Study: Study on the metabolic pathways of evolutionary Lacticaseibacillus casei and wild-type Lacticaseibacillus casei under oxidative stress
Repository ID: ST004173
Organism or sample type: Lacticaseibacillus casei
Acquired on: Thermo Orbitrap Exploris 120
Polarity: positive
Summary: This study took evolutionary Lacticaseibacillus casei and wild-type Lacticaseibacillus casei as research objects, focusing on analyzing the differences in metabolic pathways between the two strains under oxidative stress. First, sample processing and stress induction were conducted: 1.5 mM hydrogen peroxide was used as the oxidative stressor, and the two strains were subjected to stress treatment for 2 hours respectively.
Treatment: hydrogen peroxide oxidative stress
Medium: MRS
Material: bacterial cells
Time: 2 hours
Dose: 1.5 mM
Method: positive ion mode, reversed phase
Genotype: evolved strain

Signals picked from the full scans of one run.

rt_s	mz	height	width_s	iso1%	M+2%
202	640.8106	8.0e6	2	75	-
202	836.9382	5.7e6	3	98	-
202	441.7881	4.1e6	2	56	-
202	577.3004	2.8e6	4	88	-
202	695.8745	2.4e6	2	64	-
202	559.3095	2.3e6	2	-	-
202	445.1934	2.2e6	3	-	-
202	525.2677	1.4e7	2	25	-
202	318.2026	1.2e7	6	17	-
202	557.3302	9.7e6	2	29	-
202	346.1974	9.0e6	6	-	-
202	947.4481	7.2e6	2	50	14
202	278.1606	4.3e6	2	36	-
202	493.2323	4.1e6	2	24	-
202	723.4042	3.1e6	2	-	-
202	500.3088	2.6e6	2	-	-
202	474.2273	8.1e6	2	50	-
202	600.3360	5.7e6	2	23	-
202	403.2551	5.6e6	2	-	-
202	752.8933	2.5e6	2	93	-
203	555.2453	1.0e7	4	32	8
203	580.7649	7.9e6	3	58	-
203	488.2710	4.8e6	3	22	-
203	913.9344	3.6e6	3	100	-
203	417.2346	3.3e6	5	-	-
203	874.9324	2.6e6	3	99	-
203	202.1801	2.4e6	1	-	-
203	796.3823	2.3e6	2	38	-
203	228.1788	2.3e6	7	-	-
203	404.2220	6.5e6	2	35	-
203	807.4369	5.8e6	2	36	-
203	524.7753	5.2e6	2	-	-
203	560.2930	4.0e6	2	47	-
203	639.3725	3.4e6	2	36	-
203	551.7618	2.7e6	2	-	-
203	454.2662	2.5e6	2	-	-
203	411.2227	1.5e7	2	20	-
203	229.1547	1.3e7	2	14	-
203	433.2047	6.8e6	2	20	-
203	728.3945	4.0e6	2	38	-
203	735.3308	3.8e6	3	52	27
203	280.1856	3.6e6	2	57	-
203	680.3119	3.0e6	2	69	-
203	372.1769	2.8e6	2	-	-
203	386.6956	2.3e6	2	44	-
203	775.3682	1.1e7	2	87	-
203	265.1546	8.1e6	2	21	-
203	684.3561	8.1e6	2	37	-
203	547.2978	7.4e6	3	30	-
203	780.4261	6.2e6	2	43	-
203	501.2191	5.9e6	2	26	-
203	594.2841	5.7e6	4	34	-
203	541.2616	4.6e6	3	56	-
203	879.9380	4.1e6	3	82	-
203	772.3892	3.2e6	3	-	-
203	547.2524	3.1e6	2	-	-
203	334.1760	3.0e6	6	-	-
203	537.3037	3.0e6	3	32	-
203	357.1770	2.5e6	3	-	-
203	394.2335	2.2e6	2	-	-
203	536.2586	2.2e6	3	52	-
204	217.0972	8.9e6	2	14	-
204	407.7318	3.9e6	3	-	-
204	539.3191	3.3e6	2	31	-
204	380.2181	3.1e6	2	-	-
204	403.2189	3.0e6	3	-	-
204	638.3150	2.9e6	3	47	-
204	671.3461	2.3e6	2	70	-
204	360.2129	9.5e6	5	18	-
204	722.3182	8.9e6	2	42	12
204	445.2247	5.0e6	2	33	-
204	477.2711	4.2e6	2	29	-
204	599.3908	3.4e6	2	38	-
204	479.2975	2.1e6	2	-	-
204	628.3308	1.2e7	3	28	-
204	757.3686	9.6e6	2	88	-
204	642.3463	9.5e6	2	36	-
204	448.2753	4.4e6	4	20	-
204	309.5365	3.3e6	2	32	-
204	633.3254	2.5e6	2	58	-
204	374.2385	2.2e6	2	-	-
204	552.2536	6.0e6	3	54	-
204	964.4695	3.6e6	2	104	-
204	336.1918	3.6e6	2	-	-
204	755.4656	2.4e6	1	-	-
204	658.6884	2.3e6	3	62	-
204	225.1234	2.1e6	3	-	-
204	569.2933	2.1e6	3	-	-
205	667.3780	9.3e6	2	36	-
205	729.3431	5.5e6	2	90	-
205	692.3250	4.6e6	2	36	-
205	771.3905	4.4e6	3	-	-
205	856.4424	4.2e6	3	42	-
205	300.1079	3.4e6	4	-	-
205	743.3951	2.2e6	2	-	-
205	455.2140	1.5e7	2	23	-
205	610.3563	1.4e7	2	32	-
205	393.2097	1.3e7	2	17	-
205	529.2983	9.9e6	2	22	-
205	243.1339	7.4e6	3	13	-
205	263.1027	5.8e6	2	17	-
205	320.1606	5.6e6	3	-	-
205	432.2804	4.8e6	2	24	-
205	496.7748	4.3e6	2	57	-
205	487.2402	4.1e6	2	31	-
205	244.6576	4.0e6	2	24	-
205	597.2884	3.8e6	2	33	-
205	297.1907	3.6e6	2	-	-
205	546.2943	3.3e6	2	-	-
205	817.8944	2.6e6	2	90	-
205	813.4374	2.3e6	2	-	-
205	853.4130	1.1e7	2	90	-
205	657.3574	5.7e6	2	67	-
205	314.2174	4.5e6	2	-	-
205	594.7898	3.9e6	2	-	-
205	428.7243	2.7e6	2	44	-
205	448.2308	2.7e6	2	45	-
205	342.2494	2.6e6	2	-	-
205	425.1919	2.1e6	3	-	-
205	810.4069	2.1e6	3	99	-
206	330.2389	1.3e7	3	18	-
206	492.2088	8.9e6	2	24	-
206	307.6791	6.8e6	2	34	-
206	278.1856	5.2e6	2	40	-
206	302.1501	4.7e6	2	18	-
206	277.1183	3.8e6	2	-	-
206	427.2189	2.8e6	2	-	-
206	716.8810	2.5e6	2	77	-
206	674.3512	2.2e6	3	54	-
206	389.2400	2.0e6	4	-	-
206	358.1611	6.8e6	2	19	-
206	762.3494	3.4e6	2	54	-
206	407.2394	3.0e6	2	-	-
206	564.6165	2.8e6	3	114	-
206	635.2855	3.9e6	2	33	29
206	229.0972	3.7e6	2	-	-
206	403.2551	3.4e6	2	-	-
206	318.1464	2.6e6	2	34	-
206	802.9061	2.6e6	3	38	-
206	700.3536	2.3e6	3	-	-
206	185.1285	2.2e6	2	-	-
207	413.7270	3.8e6	3	64	-
207	478.2497	3.3e6	3	80	-
207	723.8897	3.1e6	3	-	-
207	723.4055	3.1e6	2	-	-
207	272.1857	2.8e6	2	27	-
207	606.3169	2.5e6	2	64	-
207	322.2119	2.4e6	3	-	-
207	113.0961	7.0e6	2	-	-
207	821.4524	5.1e6	2	45	-
207	731.8522	4.4e6	2	93	-
207	344.1342	4.0e6	3	23	-
207	411.2300	3.6e6	2	46	-
207	72.4893	3.5e6	1	-	-
207	653.0226	3.3e6	2	78	-
207	431.2501	3.0e6	4	-	-
207	391.1978	2.8e6	2	-	-
207	803.4059	2.3e6	3	46	-
207	651.8024	7.8e6	3	75	-
207	456.2819	7.1e6	3	28	-
207	649.8048	6.6e6	3	70	-
207	180.1019	5.8e6	2	-	-
207	326.1236	4.6e6	3	17	-
207	440.2507	4.2e6	2	28	24
207	352.1869	3.6e6	4	-	-
207	213.1598	2.4e6	2	-	-
207	956.4716	2.3e6	2	124	-
208	482.2976	5.9e6	2	26	-
208	543.3144	5.6e6	5	22	-
208	772.4214	4.1e6	3	48	-
208	492.3021	4.1e6	3	21	-
208	756.4263	2.9e6	2	29	-
208	378.7164	2.7e6	2	39	-
208	231.1129	2.5e6	2	-	-
208	587.2812	2.2e6	2	-	-
208	767.3707	5.5e6	2	90	-
208	304.1658	4.3e6	3	20	-
208	520.2775	3.3e6	3	43	-
208	824.9025	9.3e6	2	93	-
208	300.1556	4.2e6	2	-	-
208	553.7962	4.0e6	2	57	-
208	418.2644	3.1e6	2	-	-
208	274.1762	2.9e6	3	-	-
208	392.2182	2.4e6	3	-	-
208	748.3626	2.2e6	2	-	-
208	681.8069	2.2e6	2	51	-
208	571.3091	1.5e7	2	27	8
208	513.3035	1.2e7	2	25	-
208	527.3187	5.7e6	2	26	-
208	749.3707	5.2e6	2	50	-
208	252.1525	3.7e6	2	33	-
208	320.1243	3.3e6	2	-	-
208	429.2708	2.9e6	3	-	-
208	453.2098	2.2e6	2	-	-
209	245.1860	1.2e7	2	12	-
209	481.2297	2.6e6	2	-	-
209	380.1818	2.2e6	3	-	-
209	360.1919	5.6e6	3	18	14
209	350.2071	3.4e6	2	28	-
209	408.2495	2.7e6	2	-	-
209	366.2024	2.5e6	3	-	-
209	495.8022	2.3e6	2	69	-
209	525.2856	1.2e7	2	54	-
209	774.3949	1.2e7	2	84	-
209	116.0706	6.0e6	3	-	-
209	386.2749	4.7e6	2	20	-
209	332.1950	3.3e6	2	42	-
209	535.7955	3.1e6	2	52	-
209	583.3244	2.5e6	4	-	-
209	169.0761	2.1e6	2	-	-
210	358.2437	1.5e7	2	19	-
210	461.2869	9.2e6	4	-	-
210	636.2705	7.0e6	3	37	9
210	341.2172	6.8e6	2	14	-
210	723.3314	5.2e6	2	44	17
210	468.2455	4.5e6	2	-	-
210	369.7053	4.5e6	3	45	-
210	491.2869	2.3e6	2	-	-
210	537.8130	3.7e6	1	48	-
210	423.7266	2.8e6	2	39	-
210	504.2835	2.0e6	3	-	-
210	536.3278	3.7e6	3	27	-
211	397.2083	1.5e7	2	19	-
211	330.2389	1.2e7	3	17	-
211	322.1763	9.8e6	2	17	-
211	372.1767	7.5e6	2	15	-
211	302.1501	6.9e6	4	-	-
211	442.2651	6.6e6	3	-	-
211	860.4155	5.7e6	2	43	16
211	339.2027	4.3e6	3	32	-
211	430.7111	3.3e6	3	41	-
211	484.3133	3.2e6	2	21	-
211	470.2968	3.0e6	3	25	-
211	632.3143	1.4e7	2	32	-
211	894.4686	1.3e7	2	99	-
211	676.3304	4.1e6	3	35	-
211	462.2912	4.0e6	4	-	-
211	582.8226	3.6e6	4	41	-
211	336.1920	3.3e6	2	-	-
211	324.1974	2.6e6	2	35	-
211	387.2608	2.5e6	2	-	-
211	489.2725	2.4e6	3	-	-
211	302.1826	2.3e6	3	-	-
211	553.3347	2.3e6	2	23	-
211	328.1868	2.2e6	2	-	-
211	425.2393	3.3e6	2	19	-
211	382.7188	2.9e6	3	43	-
211	411.2602	2.5e6	2	-	-
212	635.3406	1.3e7	4	38	9
212	359.2291	7.4e6	6	-	-
212	417.2134	5.5e6	3	26	-
212	373.2447	4.1e6	5	17	-
212	497.2362	3.8e6	2	26	-
212	550.2517	3.0e6	2	-	-
212	360.2130	1.1e7	4	18	-
212	342.2388	7.8e6	2	13	-
212	261.6574	4.8e6	2	29	-
212	553.2988	4.2e6	2	-	-
212	332.8717	2.4e6	2	63	-
212	638.8308	9.9e6	2	80	-
212	628.3666	7.1e6	2	31	9
212	633.8204	4.2e6	2	81	-
212	377.2290	3.6e6	2	34	-
212	821.9500	2.2e6	3	83	-
213	659.3405	9.8e6	3	41	11
213	330.1737	9.3e6	3	37	-
213	346.2337	6.9e6	5	15	-
213	698.3601	6.0e6	2	64	-
213	209.1285	3.7e6	3	-	-
213	591.3149	3.4e6	2	70	-
213	580.3534	2.7e6	3	38	-
213	581.2567	2.6e6	2	-	-
213	430.3010	6.7e6	2	22	-
213	344.2546	4.1e6	2	22	-
213	411.1971	3.3e6	3	36	-
213	545.7982	2.9e6	2	63	-
213	407.2254	2.8e6	2	-	-
213	219.1128	7.4e6	2	17	-
213	485.2605	5.0e6	2	19	-
213	821.3868	3.2e6	2	44	-
213	600.2303	2.1e6	3	-	-
213	327.2068	2.0e6	4	-	-
214	472.2765	1.2e7	4	-	-
214	768.3890	1.1e7	3	85	-
214	776.3458	3.4e6	2	42	-
214	160.0968	2.4e6	2	-	-
214	294.6789	2.2e6	3	33	-
214	374.2286	1.4e7	3	18	-
214	83.0604	3.4e6	25	-	-
214	277.1547	3.4e6	2	18	-
214	475.2396	2.6e6	3	-	-
214	486.2909	1.0e7	3	22	-
214	231.1703	8.4e6	2	15	-
214	469.2645	5.1e6	3	32	-
214	393.2126	4.1e6	2	21	-
214	541.2620	3.8e6	2	33	-
214	592.7824	3.1e6	3	59	-
214	279.1163	2.5e6	2	-	-
214	437.2388	2.3e6	3	-	-
214	440.2503	2.2e6	2	-	-
215	773.9158	6.8e6	2	65	-
215	686.4001	3.2e6	2	41	-
215	527.3192	2.6e6	2	-	-
215	183.0916	5.9e6	2	12	-
215	496.3128	2.2e6	3	31	-
215	657.2518	1.4e7	3	34	10
215	669.8490	1.3e7	2	75	-
215	419.2287	5.4e6	2	-	-
215	482.2975	4.1e6	2	-	-
215	773.3831	3.0e6	2	-	-
215	493.2297	2.4e6	2	29	-
215	100.0757	1.3e7	2	-	-
215	625.2834	2.4e6	2	-	-
216	376.2229	2.3e6	4	-	-
216	321.1266	2.1e6	2	-	-
216	732.3932	1.3e7	2	37	12
216	474.3273	9.5e6	2	27	-
216	340.1867	5.5e6	3	-	-
216	480.2456	4.4e6	2	25	-
216	451.2516	4.0e6	2	18	-
216	636.3159	2.8e6	2	67	-
216	463.1823	2.7e6	4	23	-
216	366.7000	1.2e7	2	48	-
216	838.4459	8.7e6	2	56	13
216	490.2662	4.8e6	2	-	-
216	338.2132	3.9e6	3	53	-
216	686.8649	2.6e6	4	77	-
216	376.2391	2.3e6	2	43	-
217	72.0421	3.5e6	1	-	-
217	301.1290	2.5e6	2	-	-
217	393.2245	7.4e6	2	20	-
217	585.2883	4.5e6	2	39	-
217	605.2935	2.7e6	3	-	-
217	72.1538	2.3e6	1	-	-
217	530.3175	1.4e7	3	25	8
217	513.2902	9.0e6	2	29	7
217	572.2877	5.0e6	3	84	-
217	738.4038	4.8e6	2	40	-
217	425.2390	2.2e6	2	-	-
217	343.1393	2.1e6	2	51	-
217	327.1714	2.1e6	2	-	-
217	70.1506	6.6e6	2	-	-
217	364.2231	5.4e6	2	26	-
217	72.1540	3.8e6	1	-	-
217	413.2383	3.0e6	3	37	-
217	324.6935	2.9e6	2	31	-
217	669.3091	2.2e6	2	-	-
217	342.6356	2.1e6	2	-	-
218	160.0967	1.2e7	2	8	-
218	435.2508	6.4e6	3	47	-
218	504.7894	3.1e6	2	59	-
218	114.0913	2.8e6	2	-	-
218	568.7651	3.8e6	2	80	-
218	443.7645	2.4e6	3	39	-
218	357.2144	6.1e6	2	46	-
218	885.4628	4.6e6	2	86	-
218	174.1124	4.2e6	2	-	-
218	76.9339	3.4e6	1	-	-
218	366.2021	3.4e6	4	-	-
218	324.1430	2.7e6	2	30	-
219	518.3534	1.0e7	2	30	6
219	629.3143	4.5e6	2	23	-
219	495.2777	4.2e6	2	-	-
219	603.3138	3.9e6	3	43	-
219	70.7132	3.1e6	2	-	-
219	323.1423	3.0e6	2	-	-
219	620.2927	2.9e6	2	26	-
219	617.3323	2.8e6	2	45	-
219	524.3440	2.6e6	2	35	-
219	457.2643	1.4e7	3	42	-
219	413.2758	3.2e6	2	25	-
219	350.2073	2.7e6	3	-	-
219	322.6383	2.3e6	2	-	-
219	557.3166	1.4e7	3	32	7
219	76.9343	1.2e7	2	-	-
219	336.1917	1.1e7	3	19	-
219	621.3348	9.7e6	3	73	-
219	465.7773	4.8e6	3	41	-
219	75.0425	4.6e6	2	-	-
219	483.2867	4.6e6	5	57	-
219	349.1845	4.3e6	2	34	-
219	77.0458	3.8e6	2	-	-
219	357.6977	3.8e6	2	35	-
219	365.1527	3.3e6	2	38	-
219	930.5474	2.7e6	3	45	-
219	330.1737	2.7e6	2	45	-
219	501.2683	2.6e6	2	50	-
219	366.1533	2.3e6	2	-	-
219	553.2802	2.3e6	2	64	-
220	752.9221	1.4e7	3	87	-
220	355.2200	1.2e7	2	38	-
220	659.3401	5.6e6	2	35	-
220	364.6489	2.4e6	2	-	-
220	232.1178	2.2e6	2	-	-
220	474.7924	2.2e6	2	-	-
220	579.2987	2.2e6	2	38	-
220	100.0756	1.4e7	5	-	-
220	72.4901	9.0e6	1	-	-
220	70.5982	2.8e6	1	-	-
220	394.1972	5.7e6	3	20	-
